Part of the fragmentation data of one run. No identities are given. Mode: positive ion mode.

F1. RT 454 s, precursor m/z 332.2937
99.0482,4.0
105.0679,22.3
107.0846,3.4
111.1215,3.8
122.0961,9.8
149.0563,11.3
150.0590,3.7
150.0781,3.7
156.1053,3.8
193.1977,2.9
228.2258,4.2
258.2519,2.6
297.1879,2.6
332.2903,100.0

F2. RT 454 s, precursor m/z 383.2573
109.0651,17.6
109.0976,18.7
118.0872,21.7
146.1090,21.2
148.0569,19.2
191.1844,13.6
194.1165,16.1
241.2300,12.8
364.2493,13.6
365.2059,15.0
365.2391,16.7
381.1301,12.5
381.2800,14.5
383.2546,100.0

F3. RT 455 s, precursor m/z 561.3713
165.0828,26.3
207.0914,14.9
207.1365,100.0
227.1662,17.2
249.1173,15.5
251.1316,24.2
267.1506,55.6
276.1602,15.9
298.1285,36.6
541.3875,22.4
558.3614,20.8
558.4254,15.4
559.4103,44.5
561.3638,76.8

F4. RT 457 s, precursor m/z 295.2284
95.0501,21.3
128.1115,23.0
163.1126,26.6
167.1191,13.8
179.1227,14.7
179.1439,15.9
183.1196,14.2
189.1083,18.7
257.2323,15.7
257.2520,20.1
277.2158,100.0
278.2163,24.6
279.2152,22.0
295.2311,74.9

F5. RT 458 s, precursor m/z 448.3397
105.0376,75.2
107.0834,48.9
175.1199,51.1
231.1705,55.7
239.1485,65.4
283.2706,49.6
302.2240,84.2
303.2285,100.0
304.2267,55.7
429.3761,67.7
430.3191,76.7
446.2319,53.4
446.3220,56.4
446.3517,80.5

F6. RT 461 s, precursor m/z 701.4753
241.1606,18.5
275.0582,16.2
277.2230,15.5
321.1526,16.3
333.1859,16.7
337.1715,23.3
339.2919,19.2
363.3055,16.7
393.2132,16.3
447.2832,16.2
553.2560,18.4
603.3842,19.6
699.4529,20.8
701.4705,100.0

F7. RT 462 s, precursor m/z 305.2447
102.9382,25.4
107.0874,69.0
145.0844,100.0
146.0926,60.6
153.1682,70.4
197.1372,67.6
208.1941,74.7
208.9642,67.6
233.1571,38.0
244.2223,94.4
261.2157,46.5
278.2644,80.3
289.2689,53.5
302.2547,29.6

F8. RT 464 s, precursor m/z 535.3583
197.0738,5.4
204.1122,2.4
213.1452,2.7
215.1393,2.2
249.1461,2.5
259.2043,2.5
262.1930,2.2
270.2579,2.4
277.2184,2.8
519.3824,2.5
532.3765,2.7
533.2848,2.9
533.3733,15.1
535.3578,100.0

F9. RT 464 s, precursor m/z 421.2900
135.8666,60.4
141.1274,51.4
180.9715,89.2
180.9909,91.9
189.1263,55.0
199.0106,69.4
201.1280,73.9
281.2133,62.2
293.1215,100.0
311.1267,71.2
351.6898,60.4
367.1859,92.8
406.3510,64.9
419.2446,72.1

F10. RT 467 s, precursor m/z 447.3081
167.0628,10.5
201.1284,4.8
218.1278,5.6
277.2139,4.7
287.2391,4.6
301.2145,6.6
303.1678,7.7
303.2307,100.0
304.2361,17.9
333.1167,4.9
409.3508,5.3
445.2299,7.0
445.3318,5.5
447.3078,12.9

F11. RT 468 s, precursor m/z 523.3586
213.1482,2.5
224.1984,2.8
229.1246,2.7
230.2170,4.5
245.1379,3.4
267.1177,3.0
339.2893,3.2
405.3346,2.8
503.3412,3.4
507.3271,2.6
507.3680,2.8
521.3469,10.1
521.3770,9.2
523.3540,100.0

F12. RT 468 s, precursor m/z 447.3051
113.0719,4.6
173.0946,6.0
205.1265,6.5
301.2075,5.1
303.1347,4.8
303.1502,4.7
303.2293,100.0
304.1797,5.1
304.2348,28.6
305.2458,5.2
445.2313,18.2
445.3327,6.5
445.3684,8.7
447.3061,34.7

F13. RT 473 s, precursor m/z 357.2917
137.1289,3.3
157.1276,2.5
160.0976,4.0
163.0735,2.9
173.0668,5.2
194.0635,3.4
227.7354,2.2
243.1255,3.1
274.1933,4.9
332.2801,2.6
332.3125,4.5
355.2860,26.1
355.3489,3.4
357.2914,100.0

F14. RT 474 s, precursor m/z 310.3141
95.0905,19.0
109.1038,16.6
113.9253,21.1
121.0976,20.1
135.0968,21.1
147.1276,21.9
167.1415,15.6
171.1263,15.8
173.0966,16.4
211.1789,18.7
235.1739,15.6
264.2365,21.4
271.2595,16.6
310.3133,100.0

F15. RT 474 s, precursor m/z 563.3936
109.1012,9.0
207.1353,20.8
221.1011,7.1
251.1110,9.4
251.1282,7.7
265.2555,10.6
267.1600,17.0
283.2583,8.1
298.1411,25.4
547.4178,11.2
560.4187,7.6
561.3406,8.1
561.3816,20.5
563.3962,100.0

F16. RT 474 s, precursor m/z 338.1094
95.0880,4.5
101.0632,4.6
123.0880,4.8
125.1005,5.6
162.1357,5.0
173.1276,4.8
189.1708,4.5
239.1895,8.1
245.2215,5.2
263.2483,5.0
279.2332,7.1
281.2162,5.4
319.2397,8.7
338.1073,100.0

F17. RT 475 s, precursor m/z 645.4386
117.0968,13.3
175.1014,14.6
249.1493,13.4
291.1927,50.5
293.2224,14.0
333.2037,62.8
334.2005,21.3
335.1859,26.7
335.2127,27.7
351.2165,82.3
382.1896,15.2
643.4516,24.6
643.4872,26.9
645.4390,100.0

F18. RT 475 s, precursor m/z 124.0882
107.0918,22.7
124.0886,100.0

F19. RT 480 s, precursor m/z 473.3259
118.0280,11.2
129.1042,18.2
180.1520,12.0
230.1141,12.2
251.0152,14.6
255.1306,12.7
301.2195,22.3
304.2504,12.7
318.2176,14.2
320.3065,12.4
427.3441,12.0
471.2970,18.0
471.3787,37.1
473.3209,100.0

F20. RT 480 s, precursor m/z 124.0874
107.0866,13.0
124.0895,100.0

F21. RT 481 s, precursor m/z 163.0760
105.0195,56.0
105.0330,100.0

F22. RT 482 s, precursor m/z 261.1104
259.0946,4.2
261.1125,100.0

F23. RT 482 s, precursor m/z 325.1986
93.0667,6.8
109.0664,5.1
125.1195,5.4
143.1035,4.1
163.0953,4.0
178.1756,5.7
204.0933,4.4
220.1212,4.4
247.2450,4.5
265.2445,5.1
283.2671,7.2
307.1552,4.3
323.2658,5.2
325.1978,100.0

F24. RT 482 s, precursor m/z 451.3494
157.1214,63.6
161.1416,76.2
171.1398,55.6
173.1336,51.6
187.1456,53.0
189.1701,54.3
195.1454,47.7
201.1657,72.2
202.1679,65.5
203.1800,75.5
215.1800,75.5
278.2273,52.3
391.3442,68.2
449.3247,100.0

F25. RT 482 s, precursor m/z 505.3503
95.0928,4.6
181.1149,4.4
222.1191,3.8
295.2838,4.1
303.2710,3.6
335.3138,3.8
342.3005,4.3
361.2391,10.9
361.2723,44.8
362.2867,4.6
388.2876,4.9
502.3164,7.2
503.3237,4.4
505.3480,100.0

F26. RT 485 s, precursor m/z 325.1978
93.0718,7.3
123.1037,4.4
125.0895,5.7
153.0596,5.2
165.1618,5.0
167.1439,4.2
168.1036,7.2
207.1418,4.4
247.2467,4.5
265.2475,7.7
283.2677,7.7
284.2770,5.7
323.2172,4.4
325.2005,100.0

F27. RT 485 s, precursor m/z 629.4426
123.1206,24.5
247.1302,43.2
277.2233,26.1
330.2043,36.7
335.2264,34.4
336.2173,25.4
351.2477,23.8
541.3563,41.8
611.4109,31.6
611.4417,49.0
612.4286,30.5
613.4728,33.7
626.4581,23.8
629.4465,100.0

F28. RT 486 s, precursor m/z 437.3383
107.0785,4.1
109.0897,4.9
109.1082,5.0
111.1210,4.3
154.1221,7.6
157.1213,19.0
179.0775,5.9
179.1393,4.6
186.1624,5.4
235.1579,4.6
293.2121,6.7
435.2866,7.1
435.3111,6.0
437.3421,100.0

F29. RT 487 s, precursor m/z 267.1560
91.9062,14.3
105.0581,20.3
125.1185,13.4
135.1269,13.4
167.1183,8.4
175.0987,9.8
175.1083,11.7
209.0230,10.5
227.1199,7.6
249.1412,7.6
249.1808,16.7
251.1356,13.8
265.2479,11.0
267.1551,100.0

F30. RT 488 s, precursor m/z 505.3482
177.1303,9.0
180.1066,9.6
213.1470,10.0
214.1373,12.3
229.1280,8.6
239.0923,8.1
244.1452,8.4
277.2172,10.5
333.2400,13.5
335.2653,9.5
467.3689,10.3
502.3673,9.0
503.3433,15.5
505.3527,100.0

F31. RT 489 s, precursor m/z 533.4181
99.0858,14.6
121.1098,15.5
165.1273,20.4
183.1039,14.6
241.2211,18.1
242.2184,15.9
251.2126,17.6
263.1738,14.6
279.2379,15.5
411.2971,15.1
497.3820,16.1
531.3176,40.2
531.3721,100.0
531.5040,16.1

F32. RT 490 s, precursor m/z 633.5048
221.1176,32.5
221.1535,22.7
227.0859,28.0
277.1920,22.7
277.2193,48.3
295.2278,24.8
335.2223,26.2
337.2748,29.7
339.2995,25.9
351.2570,31.4
543.3535,37.5
615.4937,30.6
631.4664,62.7
633.5038,100.0

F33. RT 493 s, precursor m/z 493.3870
107.0893,16.3
109.0695,15.1
109.1024,20.7
179.1827,18.1
196.1705,19.1
196.2006,17.7
213.1714,18.6
254.1034,18.4
322.2323,15.3
339.2923,23.3
490.3758,29.3
491.3291,15.6
491.3806,47.7
493.3829,100.0

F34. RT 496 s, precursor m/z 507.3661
170.1157,8.8
213.1415,6.9
228.1072,6.2
228.1528,10.9
235.1255,15.0
237.1569,5.6
243.2161,5.2
289.2562,4.7
313.2730,5.3
323.3043,5.1
491.3739,10.8
491.4099,5.8
505.3703,7.0
507.3653,100.0

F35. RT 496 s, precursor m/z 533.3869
95.0460,19.8
109.0947,19.8
139.1042,21.9
142.1231,20.7
195.0918,42.0
240.1944,19.1
251.0907,22.2
254.1931,20.7
277.1873,19.8
294.1974,23.5
335.2593,28.1
364.3122,21.3
439.3592,19.8
531.3836,100.0

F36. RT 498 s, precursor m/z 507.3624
109.1064,48.9
128.0639,51.0
213.1430,54.6
229.1437,66.7
235.1256,100.0
242.1989,52.5
254.1752,50.3
259.1490,41.1
265.1289,48.9
295.2675,72.3
296.2708,44.0
314.2607,39.0
504.3956,85.1
505.3669,76.6

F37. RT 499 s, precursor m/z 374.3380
198.0715,8.4
209.1124,5.2
333.2769,6.1
374.3344,100.0

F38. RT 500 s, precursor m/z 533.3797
109.1048,2.7
142.1301,1.5
164.1139,1.5
195.0999,1.7
195.1130,1.8
224.2136,1.4
241.2283,1.5
251.1254,1.4
324.2750,1.4
339.2608,1.9
495.4066,1.8
531.3555,3.3
531.4108,1.7
533.3817,100.0

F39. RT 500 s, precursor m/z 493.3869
109.0999,14.7
161.0943,8.3
199.1317,10.0
242.2089,8.9
277.2238,11.4
323.2877,9.2
401.3459,9.3
475.3697,15.7
476.3785,12.4
477.3830,9.4
477.4150,9.2
490.3873,24.7
491.3714,46.0
493.3935,100.0

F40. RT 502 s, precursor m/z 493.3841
99.1211,22.0
172.1100,22.9
213.1515,21.7
224.2003,25.0
235.1310,20.5
242.2148,55.1
260.2227,28.9
277.2200,38.9
278.2054,22.0
281.2291,20.2
490.3903,45.5
491.2718,20.2
491.3822,60.3
493.3883,100.0

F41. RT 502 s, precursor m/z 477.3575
111.0637,5.2
125.0894,8.9
172.0950,5.8
193.0933,9.0
223.1615,6.3
265.2538,4.9
297.2236,5.9
335.2697,7.2
409.2797,5.1
438.3516,5.7
443.3773,5.1
455.3578,5.4
475.3443,12.0
477.3600,100.0

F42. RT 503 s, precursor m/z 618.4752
173.1067,5.4
207.1328,5.7
280.1870,10.7
319.2233,6.2
321.2270,7.2
333.2498,5.7
335.2256,15.8
336.2197,12.1
601.4614,5.4
615.4066,10.7
615.4521,23.1
616.4115,5.4
616.4838,16.8
618.4690,100.0

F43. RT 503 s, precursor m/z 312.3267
117.0557,11.5
167.1465,15.9
183.1006,13.4
191.0977,8.2
195.1217,7.5
211.0258,3.6
223.1827,9.0
275.1889,6.7
293.1908,11.7
294.2097,7.5
310.3117,11.5
312.3249,100.0

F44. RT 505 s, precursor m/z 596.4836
170.1196,24.8
240.1959,100.0
241.1909,22.2
258.1857,15.1
258.2117,14.7
277.2101,32.5
314.2354,31.6
339.2833,24.7
578.4733,68.4
579.4818,24.1
593.4132,15.5
593.4766,24.5
594.4691,17.7
596.4824,42.6

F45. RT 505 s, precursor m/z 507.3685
111.1126,4.6
153.1285,4.7
179.1823,5.1
210.1867,9.7
211.1757,4.7
223.0963,4.7
227.0797,4.4
227.1252,10.3
249.1447,4.6
277.2143,7.6
491.3228,5.3
504.4014,6.4
505.3845,7.2
507.3611,100.0

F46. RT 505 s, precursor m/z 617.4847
195.1098,18.8
261.2540,18.6
279.1944,16.8
319.2407,17.6
320.2054,21.9
321.2755,25.7
335.2202,73.8
336.2256,42.2
338.2413,16.8
489.3711,20.9
601.4644,20.9
614.4506,24.9
615.4160,63.4
615.4595,100.0

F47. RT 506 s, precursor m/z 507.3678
119.0833,10.0
177.1626,9.6
210.1817,13.4
213.1130,9.5
213.1477,17.8
227.1242,22.1
228.1719,10.6
229.1502,13.4
247.2189,9.3
487.4021,9.8
491.3062,12.4
491.3724,12.7
505.3815,29.0
507.3643,100.0

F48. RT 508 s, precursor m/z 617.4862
229.1862,14.4
259.2061,25.8
260.2095,13.9
277.2081,15.6
285.2419,13.9
319.2267,14.4
335.1787,14.1
335.2183,67.9
336.2307,27.1
340.2845,14.8
614.4551,29.0
615.3387,16.1
615.3979,45.7
615.4877,100.0

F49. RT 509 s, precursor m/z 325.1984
129.0936,5.6
171.1427,8.6
222.1381,8.6
222.1945,8.3
247.2493,9.4
305.2390,4.2
323.2551,12.5
323.2947,31.1
325.1954,100.0

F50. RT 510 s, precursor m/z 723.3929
294.2119,4.5
465.2048,7.3
499.1196,6.6
521.2864,5.5
555.2128,6.3
611.2487,11.1
612.2711,7.6
667.3268,15.1
668.3289,6.9
703.4788,4.8
720.4258,4.2
720.5118,6.0
720.5399,5.7
723.3922,100.0

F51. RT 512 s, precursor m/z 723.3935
197.1330,41.6
236.1346,54.9
295.2181,61.3
339.2899,56.6
341.3228,42.2
439.2724,58.4
667.3221,50.9
707.5773,41.1
720.3775,40.5
720.4966,100.0
721.4165,82.1
721.4855,67.1
721.5025,80.4
721.5654,54.9

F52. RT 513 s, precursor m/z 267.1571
95.0829,45.5
173.1114,70.0
215.1742,48.9
249.1242,100.0

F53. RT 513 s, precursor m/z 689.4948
173.1332,11.5
180.0827,12.0
206.1595,12.5
251.2007,13.3
293.1971,13.0
334.2233,12.1
407.3264,16.2
410.2863,16.1
411.2768,12.8
447.2635,15.1
448.2635,12.6
687.3622,12.0
687.4750,62.0
689.4933,100.0

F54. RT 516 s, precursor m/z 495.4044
177.1292,70.2
183.1755,40.4
189.1217,43.6
195.1387,53.5
196.1680,97.1
207.1676,38.5
213.1545,75.6
214.1459,41.1
214.1813,42.2
242.2047,80.7
323.2977,43.3
479.4267,40.7
493.3941,100.0
495.4088,54.9

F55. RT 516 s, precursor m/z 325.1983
127.9740,5.7
147.0769,7.7
155.1066,6.6
163.1420,6.6
167.1423,5.5
224.1955,4.3
257.2710,7.6
270.1163,7.6
305.3711,4.9
307.1138,5.5
323.2944,12.1
325.1954,100.0

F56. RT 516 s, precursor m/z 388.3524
105.0722,21.4
124.0744,8.4
167.0305,10.3
205.1912,6.6
266.1876,8.3
284.2430,7.3
287.2638,10.5
323.0649,6.1
352.2362,8.4
368.3254,8.8
371.1307,6.6
386.2994,11.5
386.3532,15.7
388.3499,100.0

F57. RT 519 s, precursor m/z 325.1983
97.0922,5.7
107.0893,3.7
123.1166,4.2
131.0854,3.1
143.1049,4.2
192.8856,4.4
207.1435,4.3
208.8627,1.5
209.1102,3.7
265.2193,2.6
282.0666,4.1
323.2950,2.5
325.1981,100.0

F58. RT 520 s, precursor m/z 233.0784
133.0197,7.3
233.0774,100.0

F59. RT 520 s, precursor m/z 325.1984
111.1095,8.1
128.8419,2.4
167.1765,7.8
180.7882,6.6
195.1212,6.4
214.7697,1.9
224.1147,3.4
265.2437,8.7
290.2720,10.6
323.2926,10.5
325.2030,100.0

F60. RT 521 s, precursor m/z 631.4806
177.1717,43.9
199.1258,47.2
275.1937,54.6
324.2967,38.6
337.2681,62.9
339.2797,68.2
350.2274,38.6
351.2224,46.1
613.4590,38.6
613.4918,83.6
614.4975,50.0
615.4896,87.9
629.4691,80.0
631.4729,100.0

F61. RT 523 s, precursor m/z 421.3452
109.0899,27.6
121.1016,46.7
128.1144,28.6
137.0692,28.6
173.1293,37.1
174.1257,35.2
174.1486,40.5
175.1492,62.8
180.9914,90.0
217.1585,100.0
404.3340,32.9
405.3393,29.5
419.2748,27.6
421.3411,87.6

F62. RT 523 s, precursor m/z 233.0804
187.0995,100.0

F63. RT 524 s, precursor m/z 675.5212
165.1312,5.5
227.1343,5.7
261.1086,4.9
326.0524,5.0
335.2044,9.7
337.1032,7.4
365.1342,19.2
393.3048,9.5
394.3099,7.0
531.3752,5.7
658.4786,5.9
672.4891,8.4
673.5021,45.9
675.5188,100.0

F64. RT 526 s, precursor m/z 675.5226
187.0556,4.6
296.1588,4.3
323.2358,8.8
337.0556,4.5
339.2884,5.5
362.2735,4.7
365.1357,15.6
381.3086,5.2
393.3115,12.2
543.3748,5.9
672.4824,13.0
673.3711,5.7
673.4943,56.0
675.5192,100.0

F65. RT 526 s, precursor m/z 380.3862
114.0759,6.1
143.0959,6.6
156.1273,11.7
157.1083,6.8
184.1782,11.8
191.1764,6.8
198.1910,13.8
206.1383,7.8
251.2375,6.8
310.3002,6.8
321.1753,7.8
378.3233,7.1
378.3959,6.3
380.3892,100.0

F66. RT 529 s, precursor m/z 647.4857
179.1080,8.3
193.1224,9.1
231.1690,8.2
264.2707,14.2
273.1895,9.5
279.2212,8.4
337.1078,31.3
339.2994,11.0
392.2543,13.8
557.3857,11.5
629.4603,17.9
631.4936,8.7
645.4698,42.9
647.4888,100.0

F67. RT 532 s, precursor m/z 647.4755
208.1439,6.6
335.2127,17.4
337.1047,16.6
349.2011,7.5
365.2269,12.6
366.2438,7.4
391.1714,6.7
391.2518,10.7
505.3637,6.7
631.4680,13.0
631.5076,10.9
644.4802,6.6
645.4708,21.5
647.4779,100.0

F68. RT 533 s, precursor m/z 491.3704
98.0525,91.5
129.0915,52.1
165.0959,77.7
179.0870,52.1
193.1483,55.3
203.0880,74.5
207.1748,64.9
213.1483,100.0
229.1495,57.4
241.2176,53.2
321.2808,55.3
475.3745,54.3
489.3961,96.8
489.7873,65.9

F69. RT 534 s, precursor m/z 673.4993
227.1248,2.9
233.1886,2.9
282.2364,2.9
305.2216,3.1
335.2151,11.2
351.2294,4.0
353.2414,3.4
359.2194,3.5
391.2254,5.9
393.3143,6.5
653.4907,3.1
671.4337,4.1
671.4926,6.4
673.5002,100.0

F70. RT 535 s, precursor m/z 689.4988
107.0558,29.5
237.1078,27.6
239.0762,28.7
293.1358,27.6
339.2928,54.4
451.2734,26.4
545.3677,42.5
559.3962,33.0
563.3677,37.5
577.3953,31.4
686.5256,27.2
687.4778,44.1
687.5502,36.8
689.4987,100.0

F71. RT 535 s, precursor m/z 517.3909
149.1383,18.3
151.0590,12.0
161.1001,19.1
163.1081,15.3
180.0988,12.0
238.1825,16.9
259.2440,13.2
338.0076,12.5
348.3253,14.6
350.3244,12.9
405.3856,14.1
412.2260,12.0
514.3209,13.2
517.3865,100.0

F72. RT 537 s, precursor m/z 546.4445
125.8633,36.8
135.0761,29.0
146.1212,34.6
177.1310,28.1
192.1069,29.9
221.1429,29.4
261.1484,100.0
263.0986,32.9
265.2102,38.1
317.2125,39.4
337.1049,86.5
543.3268,41.1
544.3622,28.1
544.4244,31.6

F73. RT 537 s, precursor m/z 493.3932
149.1317,44.0
158.8475,40.7
212.2020,46.7
213.1534,100.0
241.1880,40.0
312.1270,40.7
323.2649,56.7
323.2914,86.7
360.3015,52.7
368.2915,54.7
394.3608,43.3
417.2502,40.7
490.4398,39.3
491.3711,58.0

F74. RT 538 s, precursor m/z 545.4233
163.1070,12.5
175.1236,14.9
186.1020,15.4
189.0966,11.3
197.1581,14.2
233.1788,11.5
246.1852,12.3
262.1477,15.4
265.2184,17.8
297.2496,14.9
364.1478,19.9
429.3883,13.0
543.4044,14.7
545.4202,100.0

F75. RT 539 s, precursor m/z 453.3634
95.0894,49.7
105.0631,43.3
121.1009,49.7
123.0720,36.2
157.1049,36.9
168.1425,45.4
172.1265,70.9
179.1836,46.1
191.1765,48.9
199.1266,38.3
203.1775,100.0
341.2625,48.9
351.3161,39.0
393.3594,53.9

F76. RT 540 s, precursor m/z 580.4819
165.1317,23.1
241.1961,37.0
259.2093,21.2
265.2489,30.1
269.2422,27.4
277.2140,100.0
296.2231,25.0
298.2637,30.8
351.2473,25.0
561.4305,42.7
562.4755,19.8
578.4586,28.9
578.4976,28.6
580.4791,44.6

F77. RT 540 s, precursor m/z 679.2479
167.1114,7.8
189.1178,8.9
196.1948,7.7
334.2480,11.7
337.1053,63.6
338.0738,9.5
338.1049,17.5
364.9928,10.3
365.1335,100.0
366.1262,22.3
393.3190,10.1
676.5107,23.8
677.4930,22.0
677.5744,11.1

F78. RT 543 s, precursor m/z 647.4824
109.1079,17.7
179.1470,22.9
264.2643,19.4
293.2220,22.0
318.2016,16.5
337.1073,66.7
339.2721,17.3
339.2915,16.5
361.2817,24.1
433.2985,21.4
559.3985,16.0
631.6176,23.5
645.4701,36.3
647.4871,100.0

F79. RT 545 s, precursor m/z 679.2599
163.1583,11.2
194.1497,10.4
289.1918,10.0
323.2551,10.0
337.0609,10.2
337.0995,60.0
338.1034,19.5
365.1356,100.0
366.1382,27.6
676.5154,21.1
677.0804,10.5
677.4760,20.8
677.5338,16.5
677.5624,19.7

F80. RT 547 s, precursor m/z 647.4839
192.1359,38.5
264.2699,27.8
333.2533,27.5
337.1042,100.0
407.2444,23.4
507.3674,25.2
545.3890,26.7
559.3856,39.8
560.3577,26.0
560.4008,26.5
615.5009,51.2
629.5420,29.6
645.4520,44.7
647.4863,83.1

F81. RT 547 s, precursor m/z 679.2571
139.1132,8.0
201.1675,9.3
337.1094,44.3
338.1116,16.6
365.0581,8.3
365.1344,100.0
366.0936,9.5
366.1429,34.8
675.4850,10.9
676.4955,12.3
676.5326,12.2
677.4731,13.7
677.5215,20.1
677.5607,18.9

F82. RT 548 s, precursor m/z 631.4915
95.0885,8.5
224.1859,5.5
265.2502,5.1
312.2665,6.8
313.2816,5.7
323.3004,12.0
339.2973,11.2
349.2369,5.9
351.2484,16.5
493.3702,6.7
495.3249,6.2
615.5013,14.0
629.4748,44.7
631.4901,100.0

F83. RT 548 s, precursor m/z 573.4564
151.1560,10.1
166.1035,10.2
229.1425,15.1
261.1151,11.8
277.2211,11.3
319.2281,18.7
320.2338,10.9
337.0983,24.2
338.1053,10.4
339.2800,12.6
340.2773,10.7
417.2510,10.1
571.4512,12.9
573.4594,100.0

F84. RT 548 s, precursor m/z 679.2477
171.0826,5.7
259.1700,7.7
337.0512,9.2
337.1052,39.1
338.0906,10.8
365.1374,100.0
366.1194,9.8
366.1407,11.6
385.1098,5.3
393.3247,5.9
394.3043,5.4
675.5215,6.6
677.4836,7.0
677.5840,7.1

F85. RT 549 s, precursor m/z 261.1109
136.0714,1.0
259.1374,6.4
261.1132,100.0

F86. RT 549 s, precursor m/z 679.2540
116.0844,6.8
173.1410,6.3
253.1578,6.6
337.0421,10.4
337.1070,28.1
365.0377,10.9
365.1355,100.0
366.1405,37.6
393.3039,6.5
394.2551,6.4
562.4247,6.5
675.5067,11.8
677.4831,10.7
677.5405,19.7

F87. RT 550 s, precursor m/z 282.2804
121.0895,89.8
137.1309,83.0
149.1294,100.0
247.2301,96.6
254.1430,100.0
263.2406,86.4

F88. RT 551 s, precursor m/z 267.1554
248.0111,9.0
251.1281,15.4
267.1542,100.0

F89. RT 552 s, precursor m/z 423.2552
134.9817,18.0
152.9988,21.2
173.1270,14.5
180.9902,100.0
198.9929,27.7
205.1947,20.1
233.1869,19.2
237.0498,15.6
265.2450,15.6
275.0681,16.5
275.3034,22.7
324.3234,21.8
367.1765,15.9
407.3636,15.0

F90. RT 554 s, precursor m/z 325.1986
136.9818,10.9
162.9253,3.5
257.0670,11.5
269.1139,5.9
298.1264,8.2
323.1874,7.0
323.3004,8.6
325.2024,100.0

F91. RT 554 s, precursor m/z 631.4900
190.9290,7.0
290.1860,8.5
291.1791,21.8
319.1522,6.9
319.2254,7.2
323.3002,7.8
339.2870,8.0
376.2585,7.2
387.1980,7.6
615.5012,7.8
616.5099,7.4
628.5912,7.0
629.4805,70.3
631.4908,100.0

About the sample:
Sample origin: Homo sapiens
Mass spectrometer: maXis
Preparation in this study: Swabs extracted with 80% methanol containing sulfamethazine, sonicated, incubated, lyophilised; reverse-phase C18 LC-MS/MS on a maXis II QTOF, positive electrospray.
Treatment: decomposition of donor body outdoors
Clinical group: deceased
Method: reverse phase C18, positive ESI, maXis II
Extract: 80% methanol
Material: skin swab
Project: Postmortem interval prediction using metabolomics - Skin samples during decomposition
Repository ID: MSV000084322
